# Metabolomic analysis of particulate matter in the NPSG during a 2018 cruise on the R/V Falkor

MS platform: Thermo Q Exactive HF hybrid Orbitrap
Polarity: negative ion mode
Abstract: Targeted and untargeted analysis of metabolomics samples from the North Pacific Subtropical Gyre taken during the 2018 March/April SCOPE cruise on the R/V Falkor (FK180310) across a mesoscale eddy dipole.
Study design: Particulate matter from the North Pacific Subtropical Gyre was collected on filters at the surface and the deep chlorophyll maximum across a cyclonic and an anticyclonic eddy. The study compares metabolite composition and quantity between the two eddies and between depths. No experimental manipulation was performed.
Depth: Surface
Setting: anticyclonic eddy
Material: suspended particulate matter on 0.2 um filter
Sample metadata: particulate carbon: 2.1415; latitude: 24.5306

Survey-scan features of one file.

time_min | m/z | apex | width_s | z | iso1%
2.57 | 336.889 | 4.8e5 | 6 | - | -
2.57 | 312.902 | 3.8e5 | 8 | - | -
2.57 | 249.970 | 3.5e5 | 194 | - | -
2.57 | 124.001 | 2.9e5 | 5 | - | -
2.57 | 121.051 | 2.9e5 | 9 | - | -
2.57 | 114.018 | 2.1e5 | 5 | - | -
2.57 | 471.943 | 1.7e5 | 6 | - | -
2.57 | 124.051 | 1.4e5 | 13 | - | -
2.57 | 199.133 | 1.2e5 | 30 | - | -
2.59 | 96.969 | 1.5e5 | 31 | - | -
2.59 | 277.166 | 1.2e5 | 18 | - | -
2.59 | 293.124 | 1.2e5 | 15 | - | -
2.59 | 241.145 | 9.9e4 | 8 | - | -
2.59 | 206.075 | 9.3e4 | 9 | - | -
2.61 | 336.327 | 1.1e5 | 7 | - | -
2.62 | 68.013 | 3.9e5 | 7 | - | -
2.62 | 133.051 | 1.7e5 | 5 | - | -
2.62 | 65.013 | 1.7e5 | 9 | - | -
2.65 | 60.869 | 5.9e5 | 9 | - | -
2.65 | 60.967 | 5.5e5 | 8 | - | -
2.65 | 299.150 | 1.2e5 | 17 | - | -
2.67 | 61.010 | 2.4e5 | 5 | - | -
2.67 | 158.007 | 1.0e5 | 18 | - | -
2.68 | 331.140 | 1.4e5 | 40 | - | -
2.68 | 71.013 | 1.3e5 | 16 | - | -
2.68 | 123.044 | 1.3e5 | 11 | - | -
2.70 | 124.990 | 5.4e5 | 17 | - | -
2.71 | 82.029 | 5.0e5 | 4 | - | -
2.71 | 65.997 | 4.0e5 | 8 | - | -
2.71 | 96.959 | 3.1e5 | 27 | - | -
2.71 | 125.035 | 2.7e5 | 14 | - | -
2.71 | 111.055 | 2.6e5 | 6 | - | -
2.71 | 95.024 | 2.2e5 | 15 | - | -
2.71 | 99.019 | 2.0e5 | 5 | - | -
2.71 | 60.974 | 1.9e5 | 18 | - | -
2.71 | 261.135 | 1.3e5 | 15 | - | -
2.71 | 349.187 | 8.7e4 | 9 | - | -
2.74 | 120.056 | 4.2e5 | 7 | - | -
2.74 | 186.078 | 2.7e5 | 6 | - | -
2.74 | 122.035 | 1.8e5 | 7 | - | -
2.74 | 169.086 | 1.8e5 | 66 | - | -
2.74 | 83.049 | 1.6e5 | 23 | - | -
2.74 | 60.016 | 1.4e5 | 31 | - | -
2.76 | 243.087 | 1.3e5 | 15 | - | -
2.76 | 112.984 | 1.0e5 | 12 | - | -
2.76 | 299.114 | 9.6e4 | 7 | - | -
2.78 | 128.034 | 2.0e5 | 74 | - | -
2.78 | 72.008 | 1.4e5 | 14 | - | -
2.78 | 217.071 | 1.4e5 | 9 | - | -
2.78 | 260.122 | 1.1e5 | 18 | - | -
2.78 | 93.008 | 8.6e4 | 6 | - | -
2.79 | 60.869 | 6.0e5 | 7 | - | -
2.81 | 88.987 | 1.5e5 | 44 | - | -
2.81 | 336.328 | 1.2e5 | 7 | - | -
2.82 | 293.176 | 2.0e5 | 103 | - | -
2.82 | 185.118 | 1.2e5 | 21 | - | -
2.82 | 205.108 | 1.2e5 | 12 | - | -
2.84 | 60.957 | 2.9e5 | 21 | - | -
2.84 | 301.129 | 1.2e5 | 11 | - | -
2.84 | 140.977 | 9.6e4 | 7 | - | -
2.84 | 128.967 | 8.8e4 | 5 | - | -
2.85 | 61.017 | 4.2e5 | 5 | - | -
2.85 | 227.345 | 2.3e5 | 22 | - | -
2.85 | 131.070 | 1.1e5 | 8 | - | -
2.85 | 214.153 | 9.6e4 | 7 | - | -
2.87 | 231.123 | 1.1e5 | 9 | - | -
2.87 | 150.055 | 9.8e4 | 8 | - | -
2.88 | 60.979 | 1.6e5 | 11 | - | -
2.88 | 215.165 | 1.2e5 | 29 | - | -
2.90 | 60.869 | 6.9e5 | 5 | - | -
2.91 | 117.018 | 1.5e5 | 7 | - | -
2.91 | 249.098 | 1.3e5 | 9 | - | -
2.91 | 203.056 | 1.0e5 | 7 | - | -
2.93 | 111.044 | 1.5e5 | 15 | - | -
2.93 | 138.066 | 1.5e5 | 25 | - | -
2.93 | 138.019 | 9.7e4 | 15 | - | -
2.94 | 61.003 | 4.1e5 | 11 | - | -
2.94 | 157.015 | 1.4e5 | 18 | - | -
2.96 | 87.044 | 4.7e5 | 322 | - | -
2.96 | 189.113 | 1.2e5 | 13 | - | -
2.96 | 100.039 | 1.1e5 | 16 | - | -
2.96 | 247.082 | 9.9e4 | 7 | - | -
2.98 | 82.040 | 5.6e5 | 7 | - | -
2.98 | 136.051 | 4.8e5 | 6 | - | -
2.98 | 92.024 | 4.7e5 | 8 | - | -
2.98 | 148.051 | 4.3e5 | 9 | - | -
2.98 | 65.013 | 4.2e5 | 10 | - | -
2.98 | 65.997 | 4.1e5 | 21 | - | -
2.98 | 134.035 | 3.7e5 | 23 | - | -
2.98 | 110.035 | 3.3e5 | 9 | - | -
2.98 | 124.051 | 3.0e5 | 9 | - | -
2.98 | 95.024 | 2.4e5 | 16 | - | -
2.98 | 93.008 | 2.0e5 | 6 | - | -
2.98 | 147.066 | 2.0e5 | 21 | - | -
2.98 | 111.055 | 1.9e5 | 21 | - | -
2.98 | 122.035 | 1.9e5 | 12 | - | -
2.98 | 99.019 | 1.7e5 | 16 | - | -
2.98 | 165.018 | 1.5e5 | 56 | - | -
2.98 | 72.008 | 1.4e5 | 16 | - | -
2.98 | 329.161 | 1.3e5 | 14 | - | -
2.99 | 339.904 | 6.5e5 | 67 | - | -
2.99 | 405.213 | 1.2e5 | 21 | - | -
2.99 | 137.940 | 1.0e5 | 7 | - | -
3.01 | 116.933 | 3.2e5 | 45 | - | -
3.01 | 357.062 | 1.0e5 | 7 | - | -
3.02 | 185.118 | 1.1e5 | 21 | - | -
3.02 | 123.044 | 8.3e4 | 7 | - | -
3.04 | 101.034 | 2.1e5 | 46 | - | -
3.04 | 125.899 | 1.5e5 | 25 | - | -
3.04 | 125.060 | 1.5e5 | 20 | - | -
3.04 | 249.098 | 1.3e5 | 20 | - | -
3.04 | 389.182 | 1.3e5 | 7 | - | -
3.05 | 60.870 | 4.6e5 | 10 | - | -
3.05 | 60.957 | 2.4e5 | 21 | - | -
3.05 | 293.124 | 1.4e5 | 20 | - | -
3.05 | 133.991 | 1.3e5 | 12 | - | -
3.05 | 261.098 | 1.2e5 | 6 | - | -
3.05 | 255.087 | 9.3e4 | 9 | - | -
3.07 | 205.159 | 1.4e5 | 18 | - | -
3.08 | 120.056 | 5.7e5 | 4 | - | -
3.08 | 121.051 | 5.1e5 | 5 | - | -
3.08 | 130.040 | 5.0e5 | 5 | - | -
3.08 | 131.035 | 4.0e5 | 11 | - | -
3.08 | 118.040 | 3.9e5 | 4 | - | -
3.08 | 171.067 | 3.9e5 | 13 | - | -
3.08 | 105.045 | 3.6e5 | 16 | - | -
3.08 | 163.062 | 2.9e5 | 20 | - | -
3.08 | 133.051 | 2.9e5 | 15 | - | -
3.08 | 186.078 | 2.6e5 | 10 | - | -
3.08 | 146.071 | 1.6e5 | 12 | - | -
3.08 | 162.066 | 1.5e5 | 15 | - | -
3.08 | 403.197 | 1.2e5 | 10 | - | -
3.08 | 199.061 | 9.0e4 | 6 | - | -
3.10 | 373.187 | 1.6e5 | 35 | - | -
3.10 | 365.182 | 1.3e5 | 29 | - | -
3.10 | 158.007 | 1.0e5 | 7 | - | -
3.11 | 196.910 | 3.1e5 | 14 | - | -
3.11 | 198.923 | 2.0e5 | 14 | - | -
3.11 | 301.166 | 1.3e5 | 10 | - | -
3.13 | 93.045 | 4.2e5 | 18 | - | -
3.14 | 68.013 | 3.1e5 | 24 | - | -
3.14 | 560.876 | 2.4e5 | 33 | - | -
3.14 | 126.904 | 2.1e5 | 24 | - | -
3.14 | 107.024 | 1.9e5 | 28 | - | -
3.14 | 111.019 | 1.3e5 | 18 | - | -
3.14 | 231.124 | 1.2e5 | 10 | - | -
3.14 | 359.172 | 1.2e5 | 22 | - | -
3.14 | 349.187 | 1.1e5 | 7 | - | -
3.14 | 293.161 | 8.6e4 | 5 | - | -
3.16 | 303.145 | 2.0e5 | 40 | - | -
3.16 | 169.069 | 1.8e5 | 15 | - | -
3.16 | 247.119 | 1.6e5 | 88 | - | -
3.16 | 277.166 | 1.5e5 | 32 | - | -
3.16 | 127.075 | 1.3e5 | 16 | - | -
3.16 | 336.328 | 1.2e5 | 16 | - | -
3.16 | 117.018 | 1.1e5 | 5 | - | -
3.17 | 60.974 | 1.9e5 | 31 | - | -
3.17 | 239.140 | 1.4e5 | 47 | - | -
3.17 | 96.969 | 1.4e5 | 19 | - | -
3.17 | 418.866 | 1.2e5 | 16 | - | -
3.17 | 222.970 | 8.3e4 | 8 | - | -
3.19 | 134.960 | 1.4e5 | 9 | - | -
3.19 | 112.984 | 1.3e5 | 32 | - | -
3.19 | 222.915 | 1.0e5 | 10 | - | -
3.19 | 299.114 | 9.5e4 | 8 | - | -
3.20 | 261.135 | 1.4e5 | 17 | - | -
3.22 | 299.150 | 1.4e5 | 43 | - | -
3.22 | 235.082 | 1.3e5 | 37 | - | -
3.22 | 319.140 | 1.2e5 | 22 | - | -
3.22 | 259.155 | 1.0e5 | 15 | - | -
3.23 | 227.344 | 2.0e5 | 22 | - | -
3.23 | 132.983 | 1.3e5 | 37 | - | -
3.23 | 389.182 | 1.2e5 | 12 | - | -
3.23 | 122.060 | 1.1e5 | 21 | - | -
3.25 | 449.240 | 1.3e5 | 10 | - | -
3.26 | 60.869 | 5.4e5 | 11 | - | -
3.28 | 60.974 | 1.7e5 | 53 | - | -
3.28 | 83.049 | 1.2e5 | 16 | - | -
3.29 | 60.957 | 2.7e5 | 8 | - | -
3.29 | 311.169 | 1.4e5 | 27 | - | -
3.29 | 225.113 | 1.1e5 | 11 | - | -
3.31 | 61.017 | 2.3e5 | 5 | - | -
3.31 | 243.087 | 1.6e5 | 27 | - | -
3.31 | 88.987 | 1.2e5 | 8 | - | -
3.31 | 418.866 | 1.1e5 | 6 | - | -
3.31 | 283.119 | 1.1e5 | 10 | - | -
3.33 | 405.213 | 1.3e5 | 16 | - | -
3.33 | 215.165 | 1.0e5 | 6 | - | -
3.34 | 291.145 | 3.2e5 | 47 | - | -
3.34 | 61.009 | 1.8e5 | 29 | - | -
3.34 | 245.139 | 1.5e5 | 44 | - | -
3.34 | 329.161 | 1.3e5 | 16 | - | -
3.34 | 142.962 | 1.2e5 | 18 | - | -
3.36 | 68.013 | 1.6e5 | 4 | - | -
3.37 | 325.185 | 1.4e5 | 7 | - | -
3.37 | 140.977 | 1.1e5 | 7 | - | -
3.39 | 61.027 | 2.5e5 | 14 | - | -
3.39 | 205.159 | 1.4e5 | 18 | - | -
3.42 | 61.003 | 4.9e5 | 6 | - | -
3.42 | 227.340 | 2.2e5 | 49 | - | -
3.42 | 319.140 | 1.2e5 | 10 | - | -
3.43 | 194.076 | 2.5e5 | 18 | - | -
3.43 | 278.133 | 2.0e5 | 112 | - | -
3.43 | 249.098 | 1.5e5 | 44 | - | -
3.43 | 61.009 | 1.5e5 | 7 | - | -
3.43 | 134.960 | 1.4e5 | 14 | - | -
3.43 | 150.055 | 1.2e5 | 11 | - | -
3.43 | 137.939 | 1.1e5 | 29 | - | -
3.45 | 235.082 | 1.9e5 | 16 | - | -
3.45 | 345.156 | 1.7e5 | 17 | - | -
3.45 | 72.008 | 1.6e5 | 21 | - | -
3.45 | 357.192 | 1.0e5 | 12 | - | -
3.46 | 95.024 | 2.7e5 | 11 | - | -
3.46 | 311.169 | 1.5e5 | 18 | - | -
3.46 | 100.039 | 1.3e5 | 7 | - | -
3.46 | 97.039 | 1.3e5 | 9 | - | -
3.46 | 154.087 | 1.0e5 | 6 | - | -
3.46 | 96.056 | 9.8e4 | 7 | - | -
3.48 | 82.029 | 4.5e5 | 9 | - | -
3.48 | 120.056 | 4.4e5 | 8 | - | -
3.48 | 92.024 | 4.2e5 | 9 | - | -
3.48 | 136.051 | 3.5e5 | 13 | - | -
3.48 | 130.040 | 2.7e5 | 7 | - | -
3.48 | 133.051 | 2.6e5 | 7 | - | -
3.48 | 124.051 | 1.9e5 | 5 | - | -
3.48 | 162.066 | 1.7e5 | 5 | - | -
3.48 | 146.071 | 1.4e5 | 4 | - | -
3.48 | 198.078 | 1.3e5 | 12 | - | -
3.48 | 418.866 | 1.2e5 | 5 | - | -
3.48 | 255.087 | 8.1e4 | 6 | - | -
3.49 | 82.040 | 4.9e5 | 9 | - | -
3.49 | 121.051 | 3.5e5 | 7 | - | -
3.49 | 107.024 | 2.5e5 | 14 | - | -
3.49 | 111.055 | 2.4e5 | 16 | - | -
3.49 | 111.019 | 1.3e5 | 11 | - | -
3.51 | 138.066 | 2.1e5 | 9 | - | -
3.52 | 65.997 | 4.2e5 | 10 | - | -
3.52 | 110.035 | 2.2e5 | 17 | - | -
3.52 | 261.098 | 1.5e5 | 25 | - | -
3.52 | 363.166 | 1.5e5 | 68 | - | -
3.52 | 60.016 | 1.4e5 | 10 | - | -
3.54 | 123.055 | 4.3e5 | 9 | - | -
3.54 | 134.035 | 4.3e5 | 7 | - | -
3.54 | 105.045 | 4.1e5 | 8 | - | -
3.54 | 186.078 | 3.2e5 | 8 | - | -
3.54 | 163.062 | 2.5e5 | 11 | - | -
3.54 | 134.071 | 1.8e5 | 6 | - | -
3.54 | 74.024 | 1.7e5 | 12 | - | -
3.54 | 194.905 | 1.2e5 | 40 | - | -
3.54 | 257.939 | 1.1e5 | 9 | - | -
3.55 | 285.134 | 1.6e5 | 48 | - | -
3.55 | 373.187 | 1.2e5 | 24 | - | -
3.57 | 128.034 | 1.7e5 | 34 | - | -
3.57 | 184.967 | 1.6e5 | 10 | - | -
3.57 | 205.108 | 7.7e4 | 9 | - | -
3.58 | 127.075 | 1.2e5 | 8 | - | -
3.60 | 157.051 | 3.3e5 | 6 | - | -
3.60 | 189.077 | 2.1e5 | 19 | - | -
3.60 | 231.123 | 1.3e5 | 16 | - | -
3.60 | 158.007 | 1.1e5 | 16 | - | -
3.60 | 183.066 | 1.1e5 | 8 | - | -
3.60 | 293.125 | 9.9e4 | 6 | - | -
3.61 | 131.035 | 5.2e5 | 5 | - | -
3.61 | 118.040 | 5.0e5 | 4 | - | -
3.61 | 171.067 | 4.7e5 | 4 | - | -
3.61 | 130.040 | 4.7e5 | 4 | - | -
3.61 | 150.066 | 2.8e5 | 11 | - | -
3.61 | 147.066 | 2.7e5 | 12 | - | -
3.61 | 146.071 | 2.0e5 | 5 | - | -
3.61 | 349.187 | 1.3e5 | 12 | - | -
3.63 | 61.010 | 2.1e5 | 29 | - | -
3.63 | 227.343 | 2.1e5 | 6 | - | -
3.64 | 225.113 | 1.4e5 | 7 | - | -
3.66 | 110.975 | 3.4e5 | 17 | - | -
3.66 | 78.918 | 1.9e5 | 180 | - | -
3.66 | 61.010 | 1.5e5 | 6 | - | -
3.66 | 124.000 | 1.0e5 | 5 | - | -
3.67 | 96.969 | 1.7e5 | 86 | - | -
3.67 | 365.182 | 1.1e5 | 6 | - | -
3.69 | 61.027 | 2.8e5 | 42 | - | -
3.69 | 60.957 | 1.9e5 | 8 | - | -
3.69 | 124.998 | 1.4e5 | 17 | - | -
3.71 | 150.055 | 1.1e5 | 14 | - | -
3.72 | 61.002 | 5.5e5 | 8 | - | -
3.72 | 235.082 | 1.3e5 | 17 | - | -
3.72 | 301.166 | 1.1e5 | 12 | - | -
3.72 | 203.056 | 9.1e4 | 5 | - | -
3.74 | 287.114 | 1.6e5 | 87 | - | -
3.74 | 216.095 | 9.7e4 | 11 | - | -
3.75 | 87.008 | 5.5e5 | 28 | - | -
3.75 | 163.062 | 1.9e5 | 8 | - | -
3.75 | 261.135 | 1.2e5 | 21 | - | -
3.77 | 363.166 | 1.8e5 | 7 | - | -
3.78 | 96.976 | 3.1e5 | 272 | - | -
3.78 | 130.040 | 2.9e5 | 7 | - | -
3.78 | 107.043 | 2.7e5 | 9 | - | -
3.78 | 72.008 | 1.6e5 | 7 | - | -
3.78 | 102.055 | 1.2e5 | 9 | - | -
3.78 | 153.091 | 1.1e5 | 20 | - | -
3.78 | 115.003 | 7.9e4 | 5 | - | -
3.80 | 60.967 | 6.6e5 | 11 | - | -
3.80 | 346.872 | 9.9e4 | 7 | - | -
3.80 | 185.045 | 9.3e4 | 6 | - | -
3.81 | 60.968 | 2.8e5 | 6 | - | -
3.81 | 247.119 | 1.6e5 | 44 | - | -
3.83 | 61.009 | 1.8e5 | 10 | - | -
3.83 | 373.187 | 1.7e5 | 15 | - | -
3.83 | 299.114 | 1.5e5 | 12 | - | -
3.83 | 185.118 | 1.4e5 | 63 | - | -
3.83 | 301.130 | 1.4e5 | 10 | - | -
3.83 | 260.122 | 1.1e5 | 29 | - | -
3.83 | 205.108 | 9.0e4 | 8 | - | -
3.84 | 134.046 | 5.5e5 | 33 | - | -
3.84 | 60.870 | 4.6e5 | 9 | - | -
3.84 | 82.953 | 4.0e5 | 13 | - | -
3.84 | 61.027 | 2.1e5 | 7 | - | -
3.84 | 119.034 | 1.3e5 | 37 | - | -
3.86 | 84.950 | 2.2e5 | 10 | - | -
3.86 | 331.140 | 1.8e5 | 56 | - | -
3.86 | 199.134 | 1.7e5 | 56 | - | -
3.87 | 200.173 | 1.4e5 | 7 | - | -
3.87 | 299.150 | 1.1e5 | 5 | - | -
3.89 | 305.124 | 1.7e5 | 118 | - | -
3.89 | 245.139 | 1.4e5 | 31 | - | -
3.89 | 117.018 | 1.1e5 | 15 | - | -
3.89 | 393.213 | 1.1e5 | 8 | - | -
3.90 | 405.213 | 1.4e5 | 48 | - | -
3.90 | 150.055 | 1.1e5 | 6 | - | -
3.90 | 151.039 | 1.1e5 | 11 | - | -
3.90 | 121.065 | 1.1e5 | 7 | - | -
3.92 | 125.899 | 1.1e5 | 30 | - | -
3.95 | 60.957 | 2.7e5 | 7 | - | -
3.95 | 116.927 | 2.5e5 | 24 | - | -
3.95 | 189.113 | 1.1e5 | 13 | - | -
3.96 | 60.869 | 5.4e5 | 10 | - | -
3.96 | 65.013 | 4.8e5 | 5 | - | -
3.96 | 65.997 | 2.9e5 | 22 | - | -
3.96 | 186.078 | 2.1e5 | 5 | - | -
3.96 | 275.150 | 2.0e5 | 113 | - | -
3.96 | 133.051 | 1.9e5 | 15 | - | -
3.96 | 95.024 | 1.8e5 | 15 | - | -
3.96 | 311.169 | 1.7e5 | 16 | - | -
3.96 | 99.019 | 1.6e5 | 26 | - | -
3.96 | 107.024 | 1.5e5 | 16 | - | -
3.96 | 165.019 | 1.4e5 | 32 | - | -
3.96 | 191.092 | 1.3e5 | 6 | - | -
3.96 | 261.098 | 1.1e5 | 10 | - | -
3.96 | 349.151 | 8.5e4 | 5 | - | -
3.96 | 138.018 | 7.9e4 | 4 | - | -
3.98 | 105.045 | 3.5e5 | 5 | - | -
3.98 | 136.051 | 2.2e5 | 6 | - | -
3.98 | 193.066 | 1.7e5 | 30 | - | -
3.98 | 124.051 | 1.6e5 | 15 | - | -
3.98 | 239.140 | 1.4e5 | 30 | - | -
3.98 | 301.166 | 1.3e5 | 11 | - | -
3.98 | 418.866 | 1.1e5 | 14 | - | -
3.98 | 257.939 | 1.0e5 | 8 | - | -
3.99 | 93.000 | 4.8e5 | 15 | - | -
3.99 | 168.004 | 1.7e5 | 156 | - | -
3.99 | 60.016 | 1.4e5 | 18 | - | -
3.99 | 112.984 | 1.4e5 | 16 | - | -
4.02 | 273.135 | 4.9e5 | 129 | - | -
4.02 | 217.071 | 1.6e5 | 56 | - | -
4.02 | 357.192 | 1.5e5 | 15 | - | -
4.02 | 283.119 | 1.1e5 | 16 | - | -
4.02 | 393.213 | 1.0e5 | 8 | - | -
4.04 | 387.203 | 9.9e4 | 13 | - | -
4.05 | 116.933 | 3.3e5 | 99 | - | -
4.05 | 319.140 | 1.4e5 | 7 | - | -
4.05 | 153.091 | 1.1e5 | 5 | - | -
4.07 | 118.040 | 2.6e5 | 21 | - | -
4.07 | 231.123 | 1.2e5 | 8 | - | -
4.07 | 145.086 | 8.5e4 | 11 | - | -
4.08 | 60.967 | 6.6e5 | 5 | - | -
4.08 | 97.065 | 3.8e5 | 254 | - | -
4.08 | 60.957 | 2.7e5 | 25 | - | -
4.08 | 180.093 | 2.3e5 | 12 | - | -
4.08 | 336.328 | 1.4e5 | 39 | - | -
4.10 | 169.086 | 1.4e5 | 28 | - | -
4.10 | 125.060 | 1.3e5 | 35 | - | -
4.10 | 222.915 | 1.1e5 | 14 | - | -
4.10 | 117.018 | 8.9e4 | 10 | - | -
4.11 | 60.869 | 5.5e5 | 6 | - | -
4.11 | 400.868 | 1.5e5 | 23 | - | -
4.11 | 63.999 | 1.2e5 | 9 | - | -
4.11 | 178.080 | 1.2e5 | 16 | - | -
4.11 | 123.044 | 1.1e5 | 11 | - | -
4.13 | 137.940 | 1.5e5 | 27 | - | -
4.13 | 124.998 | 1.4e5 | 30 | - | -
4.14 | 235.119 | 3.1e5 | 56 | - | -
4.16 | 87.008 | 4.9e5 | 20 | - | -
4.16 | 113.060 | 2.2e5 | 99 | - | -
4.16 | 277.166 | 1.6e5 | 43 | - | -
4.16 | 158.007 | 1.5e5 | 23 | - | -
4.16 | 349.187 | 1.3e5 | 23 | - | -
4.16 | 166.050 | 1.1e5 | 16 | - | -
4.17 | 255.124 | 1.0e5 | 5 | - | -
4.17 | 216.095 | 9.1e4 | 5 | - | -
4.19 | 114.935 | 6.3e5 | 101 | - | -
4.19 | 345.155 | 1.3e5 | 28 | - | -
